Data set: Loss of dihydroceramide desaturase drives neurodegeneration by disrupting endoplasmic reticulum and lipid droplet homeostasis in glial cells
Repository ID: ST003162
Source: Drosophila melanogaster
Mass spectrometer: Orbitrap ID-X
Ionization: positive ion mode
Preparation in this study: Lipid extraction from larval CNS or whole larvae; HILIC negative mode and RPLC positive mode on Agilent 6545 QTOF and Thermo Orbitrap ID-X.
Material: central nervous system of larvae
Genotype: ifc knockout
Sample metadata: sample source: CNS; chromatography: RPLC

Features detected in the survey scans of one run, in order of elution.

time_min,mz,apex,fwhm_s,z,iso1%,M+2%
17.19,804.490,1.3e5,15,1,42,-
17.19,851.513,1.1e5,6,1,46,-
17.19,845.496,9.5e4,12,1,45,-
17.19,790.524,9.3e4,12,-,-,-
17.19,980.447,5.1e4,6,1,57,-
17.19,576.465,5.0e4,6,-,-,-
17.20,867.478,6.6e4,6,-,-,-
17.21,873.495,1.8e5,5,1,43,16
17.21,986.463,9.7e4,5,1,58,-
17.21,958.467,5.3e4,8,-,-,-
17.21,603.438,4.9e4,8,1,54,-
17.21,964.481,1.2e5,6,1,46,-
17.21,587.465,1.2e5,9,-,-,-
17.21,582.509,9.2e4,10,-,-,-
17.22,762.501,4.5e4,7,1,47,-
17.23,538.519,7.0e4,6,1,36,-
17.23,520.509,5.3e4,6,1,46,-
17.24,588.468,4.7e4,8,-,-,-
17.24,610.540,4.6e4,9,-,-,-
17.26,1496.091,5.1e4,6,-,-,-
17.26,690.543,4.6e4,8,-,-,-
17.27,772.595,6.7e4,5,1,46,-
17.28,1472.103,2.8e5,6,1,105,53
17.28,816.667,2.1e5,5,-,-,-
17.28,588.543,1.2e5,6,-,-,-
17.28,1494.084,1.1e5,5,1,88,-
17.28,1435.119,9.3e4,5,1,87,44
17.28,1419.125,1.6e5,5,1,81,41
17.28,1479.092,9.9e4,5,1,52,23
17.28,274.274,9.1e4,18,-,-,-
17.28,792.695,7.0e4,6,1,47,-
17.28,705.519,4.3e4,43,-,-,-
17.29,829.679,3.4e5,6,1,56,16
17.29,812.511,9.5e4,6,1,53,-
17.29,766.512,9.4e4,5,1,41,-
17.29,948.486,7.1e4,8,1,45,-
17.29,904.522,6.8e4,6,1,52,-
17.29,778.679,6.8e4,6,1,47,-
17.29,1441.106,6.3e4,5,1,103,42
17.29,801.648,4.5e4,6,1,60,-
